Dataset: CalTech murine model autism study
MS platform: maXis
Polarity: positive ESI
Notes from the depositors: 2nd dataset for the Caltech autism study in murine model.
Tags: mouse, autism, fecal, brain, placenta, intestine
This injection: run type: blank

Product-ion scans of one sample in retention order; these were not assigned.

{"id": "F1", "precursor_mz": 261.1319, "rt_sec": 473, "msms": {"261.133": 100, "171.100": 12, "136.089": 12, "173.117": 12, "174.911": 10, "219.889": 10, "232.897": 7, "237.989": 7, "246.987": 6}}

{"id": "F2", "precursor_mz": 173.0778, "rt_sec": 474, "msms": {"173.077": 100, "133.925": 15, "155.973": 12, "167.043": 11, "150.012": 11, "141.957": 9, "129.995": 9, "116.048": 7, "163.044": 7, "150.964": 7, "168.980": 7, "114.090": 7, "149.938": 7, "130.060": 6, "131.929": 6, "153.952": 6, "137.962": 6, "148.999": 6, "153.923": 5}}

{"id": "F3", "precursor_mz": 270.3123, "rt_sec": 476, "msms": {"210.933": 100, "194.965": 94, "228.059": 83, "185.020": 80, "248.887": 80, "225.064": 77, "252.801": 77, "98.975": 74, "236.921": 74, "84.959": 66, "212.056": 66, "247.078": 57, "260.896": 54, "214.817": 49, "225.153": 49, "247.022": 49, "109.100": 46, "119.081": 46, "209.980": 40, "221.989": 37}}

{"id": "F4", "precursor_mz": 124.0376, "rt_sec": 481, "msms": {"124.038": 100, "113.961": 3, "115.964": 3, "102.023": 2, "113.033": 2, "84.956": 2, "78.033": 2}}

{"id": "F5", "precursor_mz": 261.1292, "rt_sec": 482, "msms": {"261.129": 100, "98.976": 14, "147.114": 11, "198.032": 10, "177.009": 9, "259.114": 8, "226.029": 7, "154.928": 6, "188.857": 5}}

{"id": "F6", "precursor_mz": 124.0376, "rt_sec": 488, "msms": {"124.037": 100, "115.962": 5, "113.966": 3, "83.061": 2, "112.038": 1, "116.874": 1, "80.051": 1, "99.944": 1}}

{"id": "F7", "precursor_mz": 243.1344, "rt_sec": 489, "msms": {"243.133": 100, "239.997": 13, "97.994": 12, "201.973": 12, "212.033": 12, "131.002": 11, "231.897": 10, "175.997": 10, "177.951": 10, "219.034": 10, "220.010": 9, "222.095": 9, "230.854": 8, "176.906": 8, "136.078": 8, "155.038": 8, "115.961": 7, "131.950": 7, "222.011": 7, "200.969": 7, "178.941": 7, "159.946": 6, "143.969": 5, "155.974": 5, "172.976": 4, "180.011": 4, "198.059": 4, "210.922": 4}}

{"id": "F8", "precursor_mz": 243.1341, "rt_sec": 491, "msms": {"243.134": 100, "139.982": 8, "139.998": 6, "164.155": 6, "150.893": 6, "203.924": 5, "177.959": 5, "155.974": 5, "188.079": 5, "149.957": 4, "196.902": 4, "202.049": 4, "142.941": 4, "156.092": 4, "184.038": 3, "203.973": 3, "115.955": 3, "184.892": 3, "230.876": 3, "153.023": 3, "116.981": 3}}

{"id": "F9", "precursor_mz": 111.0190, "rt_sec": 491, "msms": {"88.004": 100, "100.012": 54, "87.002": 48, "97.008": 33, "98.004": 33, "109.018": 30, "78.998": 24, "82.996": 19, "106.015": 15, "96.000": 13, "99.010": 13, "78.000": 11, "101.013": 11, "90.001": 10, "105.128": 10, "111.020": 10, "93.031": 8}}

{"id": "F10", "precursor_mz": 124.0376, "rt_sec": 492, "msms": {"124.038": 100, "99.947": 3, "78.032": 3, "113.963": 3, "80.049": 3, "90.945": 1, "96.045": 1, "115.970": 1}}

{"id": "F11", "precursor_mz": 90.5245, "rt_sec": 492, "msms": {"87.002": 100, "88.003": 53, "84.000": 12, "78.995": 11, "77.998": 9, "82.996": 8}}

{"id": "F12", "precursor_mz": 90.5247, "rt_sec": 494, "msms": {"87.003": 100, "88.003": 19, "88.022": 15, "79.007": 9, "80.005": 9}}

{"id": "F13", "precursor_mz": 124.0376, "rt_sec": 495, "msms": {"124.038": 100, "113.963": 3, "115.963": 3, "90.947": 2, "115.944": 2, "122.021": 2, "99.948": 2, "80.047": 1}}

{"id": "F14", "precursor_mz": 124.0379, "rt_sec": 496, "msms": {"124.038": 100, "80.048": 6, "113.962": 3, "115.962": 3, "114.963": 1}}

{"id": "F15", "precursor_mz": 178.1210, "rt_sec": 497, "msms": {"178.121": 100, "135.919": 18, "119.047": 16, "158.019": 13, "129.070": 12, "137.958": 9, "140.038": 9, "160.076": 8, "159.076": 7, "76.917": 6, "160.024": 5}}

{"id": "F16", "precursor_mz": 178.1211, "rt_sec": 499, "msms": {"178.119": 100, "159.010": 12, "119.047": 12, "135.924": 11, "88.951": 9, "137.919": 9, "130.993": 7, "159.965": 7, "163.990": 7, "120.051": 5, "115.953": 4, "115.965": 4}}

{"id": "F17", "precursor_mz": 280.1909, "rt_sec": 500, "msms": {"224.126": 100, "256.002": 78, "215.931": 73, "156.888": 69, "243.031": 52, "191.092": 47, "144.963": 45, "192.982": 45, "193.911": 45, "162.048": 42, "206.125": 42, "159.004": 41, "166.117": 37, "200.029": 37, "203.009": 37, "217.869": 35, "99.982": 34, "238.122": 34, "258.037": 34, "195.096": 32, "128.987": 30, "139.878": 30, "257.899": 30, "164.928": 27, "196.907": 27, "174.901": 24, "242.840": 24, "253.900": 24, "262.222": 24, "238.985": 17}}

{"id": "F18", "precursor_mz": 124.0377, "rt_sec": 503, "msms": {"124.038": 100, "99.946": 5, "115.964": 4, "113.962": 2}}

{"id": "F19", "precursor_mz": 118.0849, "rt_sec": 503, "msms": {"118.083": 100, "98.974": 6, "76.931": 6, "115.055": 6}}

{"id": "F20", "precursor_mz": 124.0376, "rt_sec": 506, "msms": {"124.037": 100, "122.022": 3, "96.043": 2, "80.049": 2, "109.936": 2, "115.960": 2, "113.961": 2, "99.946": 2, "117.955": 1}}

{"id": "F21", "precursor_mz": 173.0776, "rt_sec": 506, "msms": {"173.079": 100, "131.926": 30, "133.928": 23, "119.950": 13, "148.985": 11, "126.965": 10, "132.968": 10, "125.964": 9, "151.981": 9, "167.969": 8, "125.986": 8, "132.950": 8, "150.969": 7, "155.973": 7, "163.988": 7, "149.937": 6}}

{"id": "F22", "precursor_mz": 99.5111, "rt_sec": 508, "msms": {"97.007": 100, "87.006": 85, "88.005": 55, "78.998": 54, "82.997": 51, "74.936": 23}}

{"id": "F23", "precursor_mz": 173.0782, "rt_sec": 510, "msms": {"173.077": 100, "155.967": 14, "154.095": 13, "131.945": 12, "151.939": 12, "95.047": 10, "111.083": 9, "115.977": 9, "161.018": 9, "128.047": 8, "150.941": 8, "88.012": 7, "137.963": 6, "89.892": 6, "140.024": 6, "153.949": 6, "143.952": 5}}

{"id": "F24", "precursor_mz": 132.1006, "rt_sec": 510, "msms": {"132.100": 100, "86.094": 58, "78.998": 12, "111.014": 9, "120.023": 8, "88.004": 7, "113.960": 6, "90.891": 5, "118.965": 5, "103.948": 5, "112.952": 4, "97.008": 4, "114.967": 4}}

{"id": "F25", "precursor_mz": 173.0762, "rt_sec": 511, "msms": {"173.077": 100, "131.927": 35, "151.940": 27, "149.938": 24, "160.092": 15, "168.980": 15, "133.932": 15, "154.963": 13, "94.999": 12, "130.056": 11, "144.039": 11, "155.977": 11, "162.054": 11, "149.956": 10, "137.960": 10, "150.011": 9, "153.954": 8, "133.919": 7, "118.922": 5}}

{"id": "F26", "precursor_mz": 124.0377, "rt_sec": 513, "msms": {"124.038": 100, "80.049": 6, "113.962": 4, "82.976": 2, "115.960": 2, "78.030": 1}}

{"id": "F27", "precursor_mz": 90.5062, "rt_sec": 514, "msms": {"87.003": 100, "88.002": 30, "77.999": 26, "79.000": 9, "78.929": 8, "88.022": 8, "88.052": 8, "89.005": 8, "86.018": 7, "86.938": 6}}

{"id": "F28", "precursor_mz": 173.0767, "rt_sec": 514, "msms": {"173.078": 100, "131.926": 38, "163.973": 20, "149.945": 19, "154.954": 14, "112.951": 13, "167.950": 13, "130.061": 13, "153.962": 11, "116.927": 10, "90.900": 9, "132.956": 9, "113.963": 9, "142.968": 9, "125.958": 8, "169.983": 7, "130.929": 6}}

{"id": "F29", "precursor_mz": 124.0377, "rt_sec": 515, "msms": {"124.038": 100, "80.050": 4, "113.958": 2, "113.889": 2, "109.942": 2}}

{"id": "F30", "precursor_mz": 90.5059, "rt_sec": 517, "msms": {"88.003": 100, "87.003": 90, "77.997": 66, "88.023": 50, "78.998": 27, "88.999": 13}}
